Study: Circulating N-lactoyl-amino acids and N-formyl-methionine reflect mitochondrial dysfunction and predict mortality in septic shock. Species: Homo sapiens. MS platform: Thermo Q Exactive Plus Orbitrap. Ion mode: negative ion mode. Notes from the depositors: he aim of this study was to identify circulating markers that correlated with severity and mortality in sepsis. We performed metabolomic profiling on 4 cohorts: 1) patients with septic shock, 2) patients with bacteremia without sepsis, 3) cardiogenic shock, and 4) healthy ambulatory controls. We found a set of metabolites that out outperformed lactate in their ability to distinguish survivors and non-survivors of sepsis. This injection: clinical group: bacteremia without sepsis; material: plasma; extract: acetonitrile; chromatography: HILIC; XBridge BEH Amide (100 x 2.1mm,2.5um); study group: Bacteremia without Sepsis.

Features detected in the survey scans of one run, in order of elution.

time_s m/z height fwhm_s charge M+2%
145 311.071 5.9e4 21 - -
145 147.946 2.4e4 19 - -
145 82.041 2.1e4 19 - -
145 576.330 2.1e4 21 - -
145 158.983 2.0e4 11 - -
146 265.065 5.9e4 15 - -
146 205.009 4.4e4 16 - -
146 431.218 3.8e4 13 - -
146 256.059 3.8e4 16 - -
146 280.029 3.0e4 17 - -
146 181.016 2.5e4 14 - -
146 226.049 2.2e4 10 - -
146 257.130 2.1e4 13 - -
148 146.966 7.6e4 9 - -
148 328.162 7.5e4 35 - -
148 135.056 2.2e4 20 - -
149 169.123 8.0e4 23 - -
149 303.171 7.7e4 19 - -
149 92.928 7.0e4 9 - -
149 526.315 5.2e4 26 - -
149 119.947 4.9e4 8 - -
149 196.038 4.6e4 14 - -
149 371.105 4.0e4 20 - -
149 578.246 3.6e4 38 - -
149 101.981 3.3e4 10 - -
149 203.129 3.0e4 39 - -
149 135.096 3.0e4 14 - -
149 141.023 2.2e4 12 - -
149 156.965 2.0e4 8 - -
150 452.278 2.8e5 23 1 -
150 512.269 1.9e5 20 1 -
150 534.251 6.9e4 12 1 -
150 182.028 4.4e4 24 - -
150 181.051 2.1e4 14 - -
152 165.042 1.5e5 24 - -
152 227.067 8.4e4 12 - -
152 469.227 5.5e4 30 - -
152 265.041 5.2e4 10 - -
152 405.119 4.3e4 28 - -
152 164.002 4.1e4 18 - -
152 498.262 2.8e4 18 - -
152 287.089 2.8e4 10 - -
152 775.679 2.5e4 24 - -
152 474.262 2.5e4 17 - -
152 166.994 2.4e4 32 - -
152 134.036 2.0e4 23 - -
153 145.051 1.9e5 23 - -
153 263.044 1.6e5 12 - -
153 100.986 1.1e5 24 - -
153 182.989 9.7e4 12 - -
153 192.067 6.4e4 27 - -
153 143.916 5.4e4 19 - -
153 106.059 5.3e4 19 - -
153 226.087 5.1e4 8 - -
153 175.984 3.5e4 15 - -
153 201.077 3.1e4 22 - -
153 192.958 2.7e4 10 - -
153 427.180 2.6e4 8 - -
153 81.991 2.5e4 17 - -
153 197.046 2.2e4 27 - -
153 147.066 2.0e4 12 - -
153 225.080 2.0e4 9 - -
154 99.007 2.9e5 16 - -
154 176.984 2.6e5 10 - -
154 204.971 2.3e5 18 - -
154 181.009 2.0e5 10 - -
154 154.947 1.6e5 10 - -
154 134.973 1.5e5 9 - -
154 246.981 1.2e5 16 - -
154 95.980 1.0e5 13 - -
154 213.086 9.5e4 12 - -
154 85.066 8.6e4 20 - -
154 198.966 8.3e4 8 - -
154 254.961 8.3e4 8 - -
154 164.978 7.9e4 16 - -
154 232.979 7.9e4 10 - -
154 156.955 7.2e4 9 - -
154 96.978 6.8e4 12 - -
154 199.098 6.3e4 18 - -
154 114.934 5.9e4 41 - -
154 162.960 5.1e4 22 - -
154 156.001 4.8e4 88 - -
154 197.093 4.7e4 33 - -
154 223.020 4.7e4 14 - -
154 262.955 4.5e4 13 - -
154 159.009 4.5e4 16 - -
154 330.099 4.2e4 10 - -
154 195.114 4.0e4 16 - -
154 191.002 4.0e4 16 - -
154 244.906 3.7e4 21 - -
154 120.017 3.5e4 28 - -
154 187.061 3.5e4 18 - -
154 194.940 3.2e4 6 - -
154 328.985 3.1e4 39 - -
154 181.087 3.1e4 18 - -
154 302.948 2.9e4 18 - -
154 319.192 2.7e4 14 - -
154 144.975 2.4e4 14 - -
154 185.046 2.2e4 20 - -
154 258.987 2.1e4 7 - -
155 288.620 5.3e5 14 2 -
155 209.046 4.6e5 14 1 -
155 76.970 2.7e5 12 - -
155 218.030 2.3e5 16 - -
155 170.082 2.1e5 15 - -
155 196.994 2.1e5 13 - -
155 172.098 1.9e5 16 - -
155 471.242 1.7e5 29 1 -
155 268.029 1.5e5 13 - -
155 446.291 1.5e5 21 1 -
155 117.929 1.5e5 39 - -
155 206.082 1.4e5 14 - -
155 173.957 1.2e5 9 - -
155 188.939 1.2e5 19 - -
155 295.028 1.2e5 16 - -
155 220.945 1.0e5 21 - -
155 204.913 9.5e4 17 - -
155 270.942 9.2e4 18 - -
155 285.207 7.2e4 17 - -
155 174.955 7.1e4 9 - -
155 228.932 7.1e4 19 - -
155 103.015 6.6e4 6 - -
155 286.974 6.2e4 17 - -
155 88.004 6.2e4 13 - -
155 122.968 5.1e4 16 - -
155 202.109 4.5e4 17 - -
155 171.066 4.5e4 39 - -
155 180.952 3.8e4 16 - -
155 310.935 3.7e4 36 - -
155 142.996 3.7e4 12 - -
155 100.989 3.5e4 27 - -
155 232.925 3.5e4 9 - -
155 289.617 3.3e4 23 - -
155 214.940 3.3e4 9 - -
155 108.021 3.2e4 57 - -
155 227.092 3.0e4 17 - -
155 166.051 3.0e4 29 - -
155 130.059 2.8e4 14 - -
155 242.103 2.6e4 19 - -
155 141.056 2.6e4 16 - -
155 294.904 2.5e4 10 - -
155 185.082 2.5e4 18 - -
155 300.068 2.4e4 40 - -
155 317.114 2.4e4 7 - -
155 196.025 2.3e4 5 - -
155 229.966 2.3e4 8 - -
155 263.013 2.3e4 8 - -
155 176.035 2.2e4 44 - -
155 190.051 2.2e4 9 - -
155 187.955 2.2e4 5 - -
155 112.015 2.1e4 28 - -
155 135.012 2.1e4 9 - -
157 96.970 2.9e5 16 - -
157 265.144 1.6e5 15 1 -
157 98.967 1.2e5 16 - -
157 232.029 1.1e5 12 - -
157 138.986 7.6e4 18 - -
157 470.289 6.9e4 32 1 -
157 127.040 6.2e4 26 - -
157 90.015 6.1e4 23 - -
157 90.016 5.9e4 4 - -
157 530.310 5.8e4 31 - -
157 283.192 5.4e4 23 - -
157 286.917 4.7e4 18 - -
157 331.176 4.5e4 13 - -
157 180.034 4.5e4 12 - -
157 99.926 4.2e4 31 - -
157 169.087 4.2e4 22 - -
157 97.030 4.1e4 13 - -
157 159.066 3.9e4 17 - -
157 128.010 3.8e4 22 - -
157 295.112 3.5e4 24 - -
157 158.950 3.5e4 12 - -
157 230.013 3.3e4 18 - -
157 389.092 3.3e4 17 - -
157 156.998 3.2e4 90 - -
157 326.909 3.0e4 23 - -
157 600.229 2.8e4 17 - -
157 245.103 2.8e4 22 - -
157 275.036 2.8e4 31 - -
157 511.218 2.7e4 23 - -
157 297.171 2.6e4 26 - -
157 313.079 2.3e4 28 - -
157 80.012 2.3e4 10 - -
157 515.287 2.3e4 13 - -
157 216.124 2.3e4 10 - -
157 180.067 2.2e4 14 - -
157 268.130 2.0e4 9 - -
157 497.276 2.0e4 14 - -
157 352.947 2.0e4 5 - -
158 103.004 4.8e5 28 - -
158 127.999 1.8e5 17 - -
158 170.997 1.8e5 17 - -
158 189.113 1.0e5 18 - -
158 117.050 5.8e4 11 - -
158 90.047 5.2e4 8 - -
158 144.067 4.0e4 34 - -
158 112.004 3.9e4 10 - -
158 217.965 3.8e4 27 - -
158 161.056 3.7e4 13 - -
158 133.051 3.4e4 33 - -
158 115.944 3.2e4 10 - -
158 274.976 3.1e4 29 - -
158 315.136 3.0e4 27 - -
158 204.978 3.0e4 29 - -
158 135.030 2.9e4 19 - -
158 241.119 2.9e4 33 - -
158 143.035 2.7e4 53 - -
158 154.996 2.6e4 29 - -
158 214.145 2.4e4 15 - -
158 227.005 2.3e4 18 - -
158 77.015 2.2e4 31 - -
158 88.041 2.0e4 36 - -
159 197.068 1.4e5 12 - -
159 190.994 1.4e5 32 - -
159 194.004 1.2e5 32 - -
159 151.993 6.7e4 31 - -
159 223.098 4.3e4 24 - -
159 214.955 3.7e4 31 - -
159 206.968 3.5e4 27 - -
159 165.019 3.2e4 39 - -
159 230.929 2.5e4 28 - -
159 116.063 2.2e4 15 - -
159 195.906 2.1e4 12 - -
161 117.051 1.2e5 6 - -
161 514.284 7.4e4 29 - -
161 325.050 3.4e4 26 - -
161 179.071 3.2e4 18 - -
161 304.002 2.8e4 22 - -
161 184.986 2.6e4 23 - -
161 216.018 2.0e4 11 - -
162 131.035 2.9e5 32 - -
162 221.034 2.3e5 15 - -
162 148.983 7.3e4 31 - -
162 570.341 4.8e4 28 - -
162 237.062 4.5e4 21 - -
162 243.082 4.4e4 22 - -
162 167.035 3.5e4 22 - -
162 126.020 2.6e4 72 - -
162 301.156 2.6e4 30 - -
162 226.066 2.4e4 17 - -
162 558.305 2.2e4 18 - -
162 142.975 2.2e4 29 - -
162 245.093 1.9e4 19 - -
163 113.024 5.0e5 17 1 -
163 118.041 4.5e5 31 - -
163 136.052 2.2e5 29 - -
163 221.999 1.7e5 22 - -
163 154.062 1.2e5 28 - -
163 149.045 1.2e5 27 - -
163 197.032 1.0e5 14 - -
163 228.028 7.2e4 28 - -
163 210.044 3.9e4 18 - -
163 105.019 3.7e4 27 - -
163 122.025 3.6e4 19 - -
163 201.020 3.4e4 29 - -
163 123.045 2.7e4 24 - -
163 511.302 2.5e4 27 - -
163 207.989 2.5e4 24 - -
163 135.056 2.3e4 29 - -
163 108.030 2.2e4 11 - -
163 158.090 2.0e4 10 - -
164 183.060 1.3e5 18 - -
164 89.043 8.6e4 31 - -
164 74.024 7.6e4 29 - -
164 121.033 3.6e4 31 - -
164 219.001 3.1e4 18 - -
164 220.046 2.7e4 22 - -
164 230.025 2.5e4 24 - -
164 158.912 2.2e4 47 - -
164 117.074 2.0e4 14 - -
164 150.002 2.0e4 31 - -
166 203.027 2.7e5 20 - -
166 87.012 1.1e5 22 - -
166 117.061 6.4e4 22 - -
166 140.046 5.7e4 13 - -
166 594.246 4.5e4 31 - -
166 405.264 3.8e4 17 - -
166 245.231 3.5e4 18 - -
166 73.017 2.7e4 36 - -
166 87.000 2.5e4 20 - -
166 236.045 2.3e4 17 - -
166 117.064 2.1e4 17 - -
167 197.007 3.8e5 20 - -
167 169.012 3.0e5 26 - -
167 125.036 2.7e5 11 - -
167 227.087 2.4e5 14 - -
167 130.011 1.5e5 27 - -
167 203.042 1.5e5 9 - -
167 218.989 1.0e5 22 - -
167 265.056 5.2e4 20 - -
167 313.025 4.6e4 19 - -
167 274.087 4.3e4 18 - -
167 211.056 3.1e4 10 - -
167 270.154 2.2e4 15 - -
167 233.104 2.1e4 11 - -
168 143.108 6.6e5 20 1 -
168 200.017 6.6e5 20 - -
168 257.078 5.5e5 13 1 -
168 129.019 2.8e5 5 - -
168 320.073 2.5e5 11 1 -
168 167.066 2.2e5 13 - -
168 117.060 1.7e5 22 - -
168 90.022 1.1e5 22 - -
168 317.099 8.0e4 11 - -
168 117.097 7.4e4 10 - -
168 165.092 7.3e4 23 - -
168 90.047 5.8e4 11 - -
168 234.048 5.0e4 27 - -
168 271.077 4.6e4 20 - -
168 268.067 4.5e4 20 - -
168 205.039 4.5e4 10 - -
168 166.949 3.9e4 19 - -
168 117.063 3.6e4 19 - -
168 117.070 3.4e4 19 - -
168 87.014 2.9e4 19 - -
168 175.014 2.6e4 15 - -
168 234.963 2.6e4 19 - -
168 240.009 2.0e4 17 - -
168 210.071 1.9e4 8 - -
170 87.012 1.1e5 14 - -
170 349.242 6.7e4 18 - -
170 345.094 6.1e4 9 - -
170 221.067 5.2e4 14 - -
170 310.015 4.6e4 18 - -
170 237.973 4.3e4 22 - -
170 348.104 4.3e4 10 - -
170 174.996 4.1e4 17 - -
170 155.071 3.7e4 32 - -
170 117.038 3.7e4 27 - -
170 163.061 3.2e4 11 - -
170 339.081 2.5e4 10 - -
170 305.981 2.3e4 22 - -
170 141.022 2.3e4 17 - -
170 335.007 2.2e4 10 - -
170 128.005 2.1e4 29 - -
170 305.252 2.1e4 14 - -
170 161.137 1.9e4 13 - -
171 144.967 1.1e5 23 - -
171 71.050 8.2e4 24 - -
171 155.006 4.3e4 24 - -
171 199.038 3.3e4 11 - -
171 169.959 3.1e4 20 - -
171 170.991 2.7e4 26 - -
171 255.082 2.5e4 5 - -
171 295.103 2.5e4 17 - -
171 285.129 2.2e4 6 - -
172 215.990 7.2e4 19 - -
172 212.981 5.1e4 19 - -
172 282.020 3.5e4 20 - -
172 90.028 3.2e4 36 - -
172 196.048 2.8e4 10 - -
172 174.001 2.8e4 23 - -
172 134.036 2.6e4 27 - -
172 331.997 2.0e4 18 - -
173 172.022 2.7e5 26 - -
173 227.054 1.1e5 18 - -
173 199.059 1.0e5 23 - -
173 230.064 8.0e4 19 - -
173 157.048 6.9e4 19 - -
173 225.009 6.5e4 23 - -
173 261.084 3.6e4 8 - -
173 149.974 3.5e4 24 - -
173 289.221 3.1e4 18 - -
173 130.041 3.1e4 77 - -
173 135.020 2.8e4 88 - -
173 255.064 2.6e4 8 - -
173 198.010 2.5e4 14 - -
173 116.026 2.5e4 27 - -
173 205.072 2.1e4 9 - -
173 189.039 2.1e4 12 - -
173 407.280 2.0e4 18 - -
175 127.001 2.4e5 33 - -
175 125.024 1.1e5 23 - -
175 147.977 9.5e4 23 - -
175 106.041 9.1e4 43 - -
175 171.986 4.1e4 19 - -
175 89.035 3.0e4 22 - -
175 467.301 2.8e4 15 - -
175 209.978 2.8e4 27 - -
175 170.015 2.0e4 13 - -
175 244.932 2.0e4 21 - -
176 151.996 5.4e4 27 - -
176 117.099 4.9e4 19 - -
176 506.265 4.7e4 27 - -
176 119.068 3.8e4 22 - -
176 155.046 3.7e4 18 - -
176 166.027 3.3e4 19 - -
176 90.048 3.3e4 9 - -
176 160.044 2.7e4 23 - -
176 348.133 2.5e4 10 - -
176 313.079 1.9e4 17 - -
177 246.898 3.8e4 31 - -
177 217.089 3.8e4 8 - -
177 300.039 2.7e4 34 - -
177 272.997 2.0e4 9 - -
178 151.061 3.0e5 10 1 -
178 91.040 3.2e4 9 - -
178 200.033 3.0e4 13 - -
178 144.057 2.5e4 25 - -
